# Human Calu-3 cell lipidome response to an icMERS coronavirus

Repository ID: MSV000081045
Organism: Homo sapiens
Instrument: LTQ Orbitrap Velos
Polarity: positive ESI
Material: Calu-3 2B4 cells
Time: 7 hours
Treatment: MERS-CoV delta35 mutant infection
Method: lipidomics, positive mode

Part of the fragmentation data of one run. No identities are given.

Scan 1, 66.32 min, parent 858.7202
(183.9605,999)
(184.9740,233)
(185.9607,68)
(592.8502,15)
(593.5782,14)
(594.5744,19)
(601.5215,11)
(673.6733,15)
(717.7149,15)
(771.3683,21)
(799.1261,19)
(799.8297,25)
(815.7189,45)
(839.8992,30)
(840.9019,58)

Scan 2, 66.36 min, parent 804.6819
(183.9781,999)
(184.9647,38)
(566.5479,12)
(605.6282,141)
(619.6250,16)
(621.7359,11)
(662.9771,14)
(663.7164,43)
(744.8644,15)
(745.6054,15)
(785.8712,18)
(786.8528,30)

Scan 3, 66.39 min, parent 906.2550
(124.9998,25)
(147.0656,148)
(149.0448,376)
(167.0553,44)
(184.0732,978)
(185.0768,48)
(207.0322,135)
(209.0115,24)
(221.0844,718)
(225.0428,314)
(239.0950,195)
(266.9990,138)
(281.0511,503)
(285.0096,215)
(295.1029,49)
(299.0614,312)
(324.9859,28)
(326.9655,60)
(341.0176,840)
(344.9765,56)
(355.0697,999)
(359.0284,535)
(400.9842,192)
(415.0367,194)
(418.9955,52)
(429.0883,337)
(475.0027,53)
(489.0554,28)

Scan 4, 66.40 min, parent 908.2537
(147.0656,180)
(149.0448,558)
(184.0731,999)
(207.0319,159)
(221.0842,831)
(222.0846,216)
(223.0806,181)
(225.0427,369)
(239.0949,237)
(266.9989,159)
(281.0509,547)
(282.0515,193)
(283.0480,180)
(285.0097,234)
(299.0614,316)
(341.0173,725)
(342.0181,333)
(343.0156,410)
(355.0696,906)
(356.0702,434)
(357.0673,516)
(359.0282,418)
(360.0286,224)
(361.0258,247)
(415.0369,150)
(429.0881,207)
(430.0884,142)
(431.0857,213)

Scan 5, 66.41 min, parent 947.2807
(96.0947,19)
(102.9703,20)
(130.1223,27)
(167.9771,23)
(184.0731,999)
(311.9011,33)
(368.7060,23)
(386.2220,25)
(465.1598,27)
(668.8932,22)
(944.3782,25)

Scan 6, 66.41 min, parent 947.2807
(353.3004,107)
(454.5183,108)
(521.6242,106)
(549.7662,126)
(564.6516,189)
(641.2751,118)
(664.7479,153)
(689.6761,106)
(691.7934,126)
(721.8120,122)
(830.9512,90)
(861.8185,90)
(864.7846,201)
(865.8877,498)
(869.8096,99)
(870.8079,91)
(879.0302,176)
(884.9331,208)
(887.8379,698)
(888.8365,553)
(889.8896,191)
(901.2553,104)
(911.1339,243)
(911.9774,265)
(914.7145,111)
(928.8835,935)
(929.8705,999)
(930.9251,140)

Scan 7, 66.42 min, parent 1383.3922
(281.0316,42)
(324.9294,103)
(341.0875,187)
(342.1540,103)
(343.0948,48)
(355.0667,474)
(356.2000,128)
(357.1046,85)
(371.2103,42)
(429.1827,382)
(430.0996,230)
(431.1424,162)
(503.1477,158)
(504.2830,47)
(505.1995,63)
(577.0077,43)
(578.3706,69)
(808.8734,45)
(809.6350,65)
(837.6315,69)
(1295.9917,56)
(1319.1118,92)
(1334.1182,298)
(1335.2332,999)
(1336.0768,74)
(1348.4155,73)
(1349.4209,330)
(1366.2679,169)

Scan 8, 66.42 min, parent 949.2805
(264.2964,289)
(291.2808,415)
(353.3901,138)
(429.0250,167)
(479.4401,118)
(518.6210,235)
(521.7968,271)
(537.5369,195)
(588.5074,170)
(591.1014,160)
(697.3840,237)
(764.7787,124)
(767.7756,245)
(809.3632,208)
(826.8413,147)
(864.7868,324)
(866.6931,165)
(867.7814,555)
(888.6289,119)
(889.8452,311)
(893.0389,316)
(902.8024,137)
(907.8463,119)
(917.7380,164)
(930.9448,440)
(931.9454,999)
(932.8851,293)
(940.0211,129)

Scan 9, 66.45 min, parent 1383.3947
(281.0234,57)
(312.7643,33)
(341.0897,47)
(355.0258,471)
(356.0866,85)
(429.1931,361)
(430.1226,256)
(503.1881,112)
(504.2348,115)
(524.9333,36)
(575.4666,38)
(578.3877,31)
(647.5291,38)
(714.6779,39)
(725.3694,43)
(756.9288,32)
(776.6014,32)
(779.5345,41)
(856.6331,37)
(857.9100,53)
(874.2363,60)
(1221.0109,57)
(1295.1243,133)
(1318.1058,33)
(1333.1544,154)
(1334.2196,999)
(1348.3118,141)
(1365.9747,45)

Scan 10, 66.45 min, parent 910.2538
(147.0654,242)
(149.0448,660)
(184.0733,249)
(221.0842,893)
(222.0846,358)
(223.0805,414)
(225.0427,464)
(227.0397,208)
(239.0948,211)
(281.0508,476)
(282.0512,259)
(283.0478,399)
(299.0612,292)
(301.0591,220)
(341.0174,547)
(342.0174,469)
(343.0155,753)
(344.0156,226)
(355.0695,594)
(356.0702,525)
(357.0673,999)
(358.0674,302)
(359.0304,386)
(360.0287,284)
(361.0255,480)
(402.9812,196)
(417.0333,196)
(431.0873,331)

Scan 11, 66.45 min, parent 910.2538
(267.0334,53)
(268.0436,39)
(268.9894,58)
(281.1047,101)
(282.0611,57)
(283.0794,102)
(284.2014,37)
(285.0902,39)
(327.0982,52)
(341.0625,176)
(342.0404,142)
(343.0589,254)
(344.0577,92)
(345.0338,67)
(355.1301,360)
(356.1268,264)
(357.1125,482)
(358.1408,178)
(359.1006,165)
(361.0696,58)
(429.1423,434)
(430.1639,489)
(431.1405,999)
(432.1384,404)
(433.1472,390)
(505.2997,59)
(506.2656,41)
(893.2275,145)

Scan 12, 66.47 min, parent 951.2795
(520.3370,140)
(546.7482,170)
(617.4699,160)
(650.5763,137)
(661.6509,135)
(668.6133,204)
(738.4468,167)
(828.4306,184)
(863.1705,251)
(863.9532,142)
(865.6403,451)
(866.7306,359)
(868.8115,247)
(875.7852,134)
(890.0130,216)
(891.0283,415)
(891.8205,559)
(892.8294,252)
(893.8904,314)
(897.8358,410)
(905.2235,154)
(914.9674,140)
(915.8552,360)
(919.9034,157)
(933.1269,851)
(934.0308,999)
(934.9819,175)
(936.8561,287)

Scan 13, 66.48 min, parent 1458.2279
(601.6364,11)
(857.5765,24)
(875.6245,22)
(880.4705,11)
(1011.1493,14)
(1025.1903,14)
(1085.0873,16)
(1099.1705,16)
(1145.1042,24)
(1159.1169,63)
(1173.2621,32)
(1233.0250,162)
(1247.1454,256)
(1261.1595,88)
(1321.0751,397)
(1335.1040,999)
(1336.1127,16)
(1337.1935,13)
(1350.2312,45)
(1351.2224,235)
(1409.1492,445)
(1410.0856,30)
(1422.1652,12)
(1423.2590,128)
(1424.6345,33)
(1425.3047,113)
(1440.6440,15)
(1441.3883,37)

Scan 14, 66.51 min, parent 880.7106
(184.0178,430)
(184.9193,11)
(594.6533,16)
(623.6292,10)
(624.6205,14)
(674.7868,26)
(675.8015,10)
(696.7990,24)
(697.7781,22)
(739.7961,73)
(819.9442,103)
(820.7954,999)
(821.7419,533)
(861.9788,16)
(862.9019,26)

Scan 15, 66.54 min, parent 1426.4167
(549.5840,280)
(550.5795,73)
(575.5861,327)
(576.6215,130)
(577.6089,367)
(578.6254,80)
(603.6260,303)
(604.7205,74)
(805.6505,27)
(806.7213,11)
(823.5221,783)
(824.6166,219)
(825.5850,24)
(831.6727,60)
(832.6875,22)
(833.7104,41)
(849.5690,999)
(850.6306,356)
(851.5900,983)
(852.5869,222)
(859.5583,55)
(875.7074,28)
(877.5508,925)
(878.5913,252)
(879.5930,14)
(1143.8881,12)
(1408.1680,24)
(1426.4296,24)

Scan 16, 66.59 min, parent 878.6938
(97.1009,19)
(111.1167,15)
(124.9998,17)
(146.9818,175)
(184.0732,999)
(185.0769,13)
(274.9691,32)
(283.2628,16)
(391.3933,13)
(604.5387,33)
(673.6484,239)
(674.6532,33)
(695.6303,173)
(696.6364,24)
(819.6235,879)
(820.6273,125)
(878.6959,281)

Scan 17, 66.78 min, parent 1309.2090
(1013.0212,11)
(1026.1478,11)
(1027.1356,18)
(1100.1639,20)
(1101.1139,95)
(1114.5697,34)
(1115.2216,54)
(1187.0470,14)
(1188.2950,82)
(1189.1011,386)
(1190.1316,11)
(1202.6226,16)
(1203.3014,21)
(1277.0360,999)
(1277.7622,51)
(1292.5143,61)
(1293.1901,141)

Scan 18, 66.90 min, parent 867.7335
(119.9282,14)
(120.9662,24)
(124.9983,15)
(135.1153,16)
(146.9817,341)
(148.9904,15)
(164.0082,53)
(184.0731,778)
(185.0771,71)
(207.9977,60)
(279.7230,16)
(342.2263,14)
(393.3365,17)
(453.8548,17)
(530.0850,16)
(573.8666,16)
(577.5068,14)
(599.4902,27)
(637.8754,14)
(660.5895,25)
(662.6849,63)
(683.6518,27)
(684.6616,999)
(697.6769,15)
(704.6629,60)
(726.6349,36)
(808.6534,534)
(864.5566,16)

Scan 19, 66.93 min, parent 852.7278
(95.0852,16)
(97.1009,41)
(101.0595,12)
(109.1011,16)
(111.0434,19)
(111.1166,30)
(120.9662,42)
(123.1165,12)
(124.9999,17)
(125.1326,11)
(135.1169,10)
(146.9818,659)
(164.0084,66)
(184.0732,689)
(239.2370,12)
(265.2532,18)
(577.5189,74)
(647.6329,551)
(669.6154,305)
(689.6423,62)
(711.6261,67)
(793.6070,999)

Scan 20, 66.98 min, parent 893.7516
(96.0845,43)
(146.9815,139)
(178.7807,50)
(184.0731,999)
(185.0771,89)
(226.2396,37)
(243.0418,41)
(250.7654,39)
(332.9200,43)
(359.3571,37)
(492.8774,42)
(524.5770,78)
(701.9004,55)
(711.6223,52)

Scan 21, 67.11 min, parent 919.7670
(125.0001,27)
(129.0782,28)
(146.9819,222)
(179.1824,30)
(184.0732,999)
(191.9030,23)
(196.1667,25)
(374.8905,30)
(387.1860,29)
(400.2789,29)
(473.4604,28)
(550.6006,67)
(555.8079,28)
(637.4833,34)
(639.1442,214)
(640.1401,40)
(692.8288,32)
(700.4600,34)
(715.6544,92)
(737.6371,183)
(742.5444,29)
(784.9171,30)
(787.7460,33)
(832.5817,76)
(861.6421,31)
(881.4744,27)
(895.6466,28)

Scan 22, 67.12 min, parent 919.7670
(550.7712,203)
(619.6500,104)
(637.5247,223)
(639.1412,438)
(640.2018,116)
(646.8099,92)
(647.7236,149)
(648.6048,153)
(663.6985,127)
(735.8365,133)
(736.8210,170)
(787.6970,115)
(831.5927,345)
(832.7422,432)
(837.8686,230)
(848.0361,85)
(856.8398,105)
(859.2120,387)
(859.8979,468)
(860.8915,546)
(861.8541,371)
(875.3174,86)
(875.9303,137)
(883.9639,174)
(884.8826,154)
(901.0353,646)
(901.9579,999)
(902.9508,202)

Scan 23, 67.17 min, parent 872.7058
(183.9944,999)
(184.8459,22)
(504.5176,18)
(576.6265,18)
(577.8046,10)
(589.6196,19)
(590.6340,24)
(599.6479,14)
(608.6050,37)
(615.5032,11)
(616.5649,15)
(687.7400,166)
(689.7560,17)
(771.6378,19)
(809.9127,12)
(811.2626,11)
(812.2087,16)
(812.9515,21)
(813.7509,67)
(814.9099,28)
(837.0074,13)
(853.9329,70)
(854.9683,128)
(855.8025,34)

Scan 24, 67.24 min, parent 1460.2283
(576.5951,164)
(589.4080,161)
(757.7101,132)
(849.5721,179)
(851.4392,186)
(853.4980,350)
(857.5836,475)
(867.7939,155)
(871.6322,345)
(877.6625,175)
(883.7059,162)
(885.6305,489)
(898.4688,138)
(1039.4132,171)
(1161.0162,147)
(1233.4219,130)
(1235.1649,327)
(1262.9969,167)
(1283.2325,183)
(1323.1460,278)
(1335.1539,140)
(1337.1842,999)
(1371.0613,132)
(1372.3916,132)
(1411.1642,319)
(1413.7665,209)
(1425.2156,458)
(1442.3282,248)

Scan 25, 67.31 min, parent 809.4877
(277.2979,11)
(305.3142,11)
(321.3010,13)
(340.0233,167)
(417.4912,511)
(433.8551,15)
(435.4656,999)
(685.8383,11)
(749.6729,42)
(750.6037,25)
(790.8634,11)
(791.9085,49)
(792.5626,88)

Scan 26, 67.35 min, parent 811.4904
(181.0632,24)
(184.1028,93)
(267.1762,26)
(307.3456,21)
(340.1766,157)
(341.1436,106)
(342.1442,185)
(393.3438,33)
(419.4984,612)
(434.4099,46)
(435.5002,901)
(437.5026,999)
(535.7408,20)
(536.6672,25)
(537.7072,39)
(627.7069,59)
(631.7297,37)
(648.8356,33)
(685.7998,23)
(750.7334,30)
(751.7590,370)
(752.7675,204)
(753.9788,22)
(767.9550,78)
(768.7884,47)
(793.0147,64)
(794.0055,221)
(794.6787,306)

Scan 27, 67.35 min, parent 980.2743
(147.0657,221)
(149.0449,668)
(167.0556,62)
(207.0323,198)
(209.0116,40)
(221.0845,934)
(225.0430,444)
(239.0951,259)
(266.9991,151)
(281.0512,999)
(285.0098,244)
(295.1034,63)
(299.0616,592)
(306.0096,23)
(308.0031,31)
(324.9872,37)
(326.9658,118)
(341.0177,919)
(344.9763,135)
(355.0699,913)
(359.0286,602)
(400.9847,166)
(415.0370,430)
(418.9940,34)
(429.0888,222)
(460.9500,29)
(475.0025,73)
(489.0550,24)

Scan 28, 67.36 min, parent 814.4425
(95.0853,23)
(97.1009,22)
(109.1008,20)
(111.1163,14)
(121.1010,11)
(124.9998,26)
(135.1164,17)
(149.1332,12)
(184.0732,999)
(185.0769,42)
(207.9982,26)
(265.2538,17)
(294.3163,14)
(339.2893,452)
(341.3042,15)
(367.3218,29)
(378.4091,32)
(392.2902,32)
(395.3515,62)
(420.3212,11)
(423.3832,189)
(425.3999,28)
(451.4150,56)
(476.3859,77)
(479.4751,13)
(629.5500,12)
(814.4454,340)

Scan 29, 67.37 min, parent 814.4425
(184.0204,236)
(207.9104,28)
(339.3424,147)
(364.3070,84)
(367.3712,21)
(390.3735,53)
(392.3472,399)
(395.4087,56)
(420.3806,156)
(423.4781,140)
(448.4114,86)
(474.4013,67)
(475.5395,45)
(476.4662,999)
(606.7501,24)
(628.6262,35)
(629.6730,156)
(673.7559,65)
(715.6671,21)
(726.7059,18)
(754.6115,57)
(755.7075,44)
(770.8132,50)
(771.7624,24)
(778.9968,18)
(795.8286,132)
(796.8134,298)
(797.7701,39)

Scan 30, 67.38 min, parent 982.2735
(147.0657,360)
(149.0449,999)
(207.0322,259)
(221.0845,885)
(222.0852,193)
(223.0810,168)
(225.0430,623)
(226.0433,122)
(239.0952,274)
(266.9991,257)
(281.0513,930)
(282.0519,313)
(283.0486,264)
(285.0099,380)
(299.0617,559)
(300.0620,165)
(301.0591,166)
(326.9638,134)
(341.0178,655)
(342.0184,325)
(343.0163,280)
(344.9756,208)
(355.0699,311)
(356.0700,135)
(359.0285,461)
(360.0299,178)
(361.0265,198)
(400.9836,152)

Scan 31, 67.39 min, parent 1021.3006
(408.4143,135)
(521.6252,116)
(577.5972,118)
(584.7286,172)
(585.6558,209)
(612.7685,207)
(613.6809,999)
(614.6827,136)
(630.7446,151)
(658.7457,357)
(659.7069,182)
(660.7645,131)
(766.7833,199)
(865.9370,177)
(879.0613,170)
(889.4913,121)
(932.9609,118)
(936.3392,142)
(947.6192,152)
(960.0054,120)
(960.9135,418)
(961.8078,420)
(962.8050,267)
(984.7210,139)
(986.0647,166)
(1003.0317,612)
(1003.8881,773)
(1004.7669,120)

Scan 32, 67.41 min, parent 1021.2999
(311.2563,188)
(437.5204,194)
(477.4774,165)
(515.5084,167)
(587.6124,185)
(660.7908,167)
(685.7827,164)
(692.7291,275)
(759.2346,168)
(760.7997,226)
(792.0759,191)
(792.7334,205)
(795.8157,195)
(839.8771,154)
(873.8369,269)
(882.4141,335)
(919.1689,271)
(936.0284,197)
(947.0059,207)
(951.0389,209)
(962.8438,239)
(963.8857,438)
(966.0831,249)
(976.9851,275)
(980.7842,423)
(1005.0688,999)
(1005.9451,540)
(1006.8010,293)

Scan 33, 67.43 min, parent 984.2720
(147.0656,349)
(149.0447,999)
(150.0438,184)
(151.0415,251)
(207.0316,186)
(221.0843,843)
(222.0849,279)
(223.0806,286)
(225.0427,519)
(226.0429,206)
(227.0392,192)
(239.0946,187)
(266.9982,189)
(281.0509,587)
(282.0512,434)
(283.0481,541)
(285.0095,324)
(287.0074,182)
(299.0615,440)
(300.0620,242)
(301.0587,260)
(341.0169,391)
(342.0188,247)
(343.0151,473)
(344.0164,186)
(359.0287,317)
(360.0284,228)
(361.0260,337)

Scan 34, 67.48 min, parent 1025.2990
(461.3220,140)
(578.5961,158)
(581.6134,127)
(630.4438,100)
(651.6541,145)
(659.6474,89)
(692.6302,98)
(729.6303,158)
(857.7091,157)
(863.8848,102)
(865.1188,94)
(877.9486,150)
(878.7942,101)
(893.7773,132)
(895.9562,124)
(923.1727,89)
(937.0657,255)
(940.1363,94)
(963.0658,115)
(965.9022,144)
(967.0759,154)
(968.1081,248)
(980.8621,176)
(981.9871,200)
(989.1176,110)
(995.9819,222)
(1007.1638,999)
(1008.1255,329)

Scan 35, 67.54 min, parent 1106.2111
(296.3316,60)
(297.3349,38)
(534.5983,12)
(535.6018,23)
(552.6089,607)
(553.6116,999)
(554.6143,443)
(555.6161,54)

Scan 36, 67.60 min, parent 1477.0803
(575.6011,18)
(599.5388,44)
(600.6134,38)
(601.5580,445)
(602.5399,320)
(603.5909,66)
(604.6146,32)
(849.5706,23)
(850.5144,37)
(855.5564,65)
(856.5846,81)
(857.4624,28)
(858.6337,47)
(871.5393,18)
(872.5071,23)
(873.5162,173)
(874.5303,159)
(875.5133,959)
(876.5059,999)
(877.5621,97)
(878.4971,94)
(881.5856,51)
(882.5215,69)
(883.6011,18)
(899.5951,92)
(900.5236,122)
(901.5748,78)
(902.5568,80)

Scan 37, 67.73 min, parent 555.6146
(269.3038,22)
(283.3194,33)
(296.3321,365)
(297.3351,864)
(298.3383,546)
(299.3414,48)
(300.3263,40)
(301.3297,99)
(302.3329,61)
(325.3665,24)
(536.6050,492)
(537.6089,91)
(555.6173,999)

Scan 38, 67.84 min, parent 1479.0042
(95.0852,55)
(97.1009,20)
(109.1010,33)
(111.1166,13)
(121.1009,35)
(123.1166,18)
(135.1167,32)
(149.1324,22)
(163.1479,11)
(176.9922,42)
(195.0027,39)
(247.2420,22)
(256.9585,122)
(265.2524,105)
(274.9689,999)
(275.9726,24)
(276.9724,12)
(339.2898,11)
(595.2421,26)
(601.5193,72)
(602.5222,77)
(603.5336,860)
(604.5368,74)
(605.5452,57)
(613.2499,28)
(877.4941,56)

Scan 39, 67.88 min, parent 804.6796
(184.0154,999)
(184.8819,41)
(552.7163,12)
(566.5975,13)
(605.6677,404)
(619.8016,32)
(663.6292,73)
(743.8071,12)
(744.7861,23)
(745.6357,51)
(746.7759,18)
(760.7471,11)
(761.7311,11)
(769.2641,21)
(785.9106,40)
(786.8940,74)
(787.8120,20)

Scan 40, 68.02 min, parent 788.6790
(183.9819,146)
(552.6451,999)
(553.6071,14)
(603.5702,24)
(647.6244,24)
(729.5934,10)
(769.7979,11)
(770.7514,28)

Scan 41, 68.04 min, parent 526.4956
(507.7120,999)

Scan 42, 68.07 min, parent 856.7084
(184.0259,999)
(553.5720,43)
(554.5546,126)
(555.5561,125)
(579.6736,74)
(580.6692,219)
(581.6570,342)
(582.5981,43)
(583.6240,40)
(592.6649,31)
(673.7382,16)
(715.7994,10)
(769.6059,15)
(796.7787,29)
(797.7275,20)
(838.1829,26)
(839.0721,43)
(839.8154,51)

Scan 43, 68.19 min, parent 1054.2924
(147.0655,235)
(149.0448,619)
(207.0322,218)
(221.0842,999)
(222.0847,246)
(225.0428,439)
(226.0432,107)
(239.0950,297)
(266.9988,207)
(281.0509,806)
(282.0515,303)
(285.0096,308)
(286.0088,95)
(299.0613,503)
(300.0619,150)
(326.9663,110)
(341.0176,567)
(342.0181,287)
(344.9764,103)
(355.0695,913)
(356.0703,479)
(359.0283,377)
(360.0287,180)
(400.9839,163)
(401.9832,93)
(415.0362,268)
(416.0367,158)
(429.0886,103)

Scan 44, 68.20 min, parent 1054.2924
(147.0656,190)
(149.0448,486)
(167.0556,57)
(207.0322,166)
(209.0117,38)
(221.0844,835)
(225.0427,382)
(239.0949,232)
(266.9987,173)
(268.9790,16)
(281.0510,761)
(283.0308,17)
(285.0096,265)
(295.1035,41)
(299.0614,479)
(324.9873,33)
(326.9654,95)
(341.0176,590)
(344.9761,111)
(355.0697,999)
(359.0284,390)
(400.9841,167)
(415.0367,312)
(418.9933,44)
(429.0887,118)
(460.9518,29)
(475.0028,49)
(489.0548,17)

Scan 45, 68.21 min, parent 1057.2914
(147.0656,236)
(149.0448,836)
(207.0321,229)
(221.0844,999)
(222.0850,371)
(223.0808,204)
(225.0428,546)
(239.0949,290)
(266.9989,204)
(281.0511,836)
(282.0514,397)
(283.0486,279)
(285.0097,273)
(299.0615,531)
(300.0621,268)
(301.0587,184)
(341.0175,471)
(342.0181,303)
(343.0160,244)
(355.0697,827)
(356.0704,657)
(357.0675,482)
(358.0682,180)
(359.0282,340)
(360.0288,242)
(361.0262,202)
(415.0360,218)
(416.0365,206)

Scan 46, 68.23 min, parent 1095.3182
(388.1400,70)
(392.3645,81)
(468.3864,129)
(486.3608,164)
(490.3207,426)
(491.3730,200)
(512.6013,95)
(518.4576,99)
(552.9016,74)
(603.6824,88)
(647.7967,109)
(729.5381,269)
(730.6677,88)
(734.7735,88)
(772.5512,626)
(773.5176,263)
(784.5624,141)
(900.6962,129)
(1007.1237,88)
(1008.0092,76)
(1010.7925,98)
(1034.2151,70)
(1035.1129,169)
(1035.9922,152)
(1037.0662,203)
(1059.3658,87)
(1077.0500,999)
(1078.1310,463)

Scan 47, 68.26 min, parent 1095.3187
(331.3445,117)
(411.6728,117)
(425.2437,136)
(473.2493,118)
(486.4800,107)
(487.2902,140)
(512.5707,183)
(518.3169,108)
(592.5540,105)
(647.5491,104)
(664.8911,148)
(712.8662,144)
(749.8192,111)
(940.9257,160)
(967.0964,101)
(980.9310,109)
(1038.0876,561)
(1038.9330,264)
(1042.0883,194)
(1049.2402,144)
(1052.6848,107)
(1054.9369,151)
(1061.1069,137)
(1062.9491,215)
(1073.7473,111)
(1079.1696,999)
(1080.0931,250)
(1080.9126,137)

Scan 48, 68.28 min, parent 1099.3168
(464.4514,367)
(496.5545,136)
(538.4328,133)
(552.6619,171)
(627.6661,208)
(635.6479,364)
(712.7596,253)
(748.0458,133)
(787.9039,136)
(837.2198,161)
(853.0087,123)
(916.6485,157)
(926.1129,125)
(969.4518,225)
(979.2404,132)
(998.1082,137)
(1011.0780,123)
(1025.1193,150)
(1038.8627,311)
(1039.9916,389)
(1041.0159,321)
(1043.5170,235)
(1063.0132,213)
(1064.2448,220)
(1067.9478,141)
(1070.0016,127)
(1080.9504,405)
(1082.0443,999)

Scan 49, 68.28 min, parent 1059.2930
(147.0656,357)
(149.0449,999)
(151.0417,313)
(207.0324,250)
(221.0843,773)
(222.0850,377)
(223.0809,404)
(225.0430,590)
(226.0432,239)
(227.0392,303)
(239.0951,216)
(266.9987,258)
(281.0512,670)
(282.0522,445)
(283.0483,489)
(285.0096,399)
(286.0096,224)
(287.0070,331)
(299.0614,453)
(300.0624,298)
(301.0587,355)
(341.0175,311)
(342.0184,272)
(343.0158,378)
(355.0706,256)
(357.0670,344)
(360.0291,205)
(361.0258,271)

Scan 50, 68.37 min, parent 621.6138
(155.0599,114)
(211.1510,105)
(225.1343,98)
(239.2340,132)
(267.2616,129)
(281.2490,93)
(295.1786,95)
(297.3074,94)
(323.3425,160)
(335.2008,93)
(347.3749,126)
(365.2956,241)
(379.3947,408)
(393.3469,127)
(397.3020,98)
(407.4461,645)
(421.4236,94)
(435.5003,646)
(453.5331,223)
(491.5418,163)
(509.3146,189)
(561.5071,143)
(565.2663,445)
(579.6547,189)
(586.6219,99)
(602.7376,432)
(603.6506,999)
(604.5887,334)

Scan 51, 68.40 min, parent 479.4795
(123.0148,14)
(125.0492,15)
(135.0148,15)
(149.0336,17)
(163.0652,16)
(177.1551,16)
(181.1301,21)
(195.1852,17)
(209.1110,14)
(223.1778,14)
(237.2851,16)
(241.1906,20)
(251.1838,16)
(293.3008,18)
(307.2401,14)
(335.3471,14)
(387.4293,42)
(389.4138,32)
(405.4200,164)
(407.4099,49)
(419.3534,27)
(421.3238,22)
(425.4441,999)
(426.4077,23)
(443.4609,25)
(460.3850,20)
(461.3910,145)
(462.4570,30)
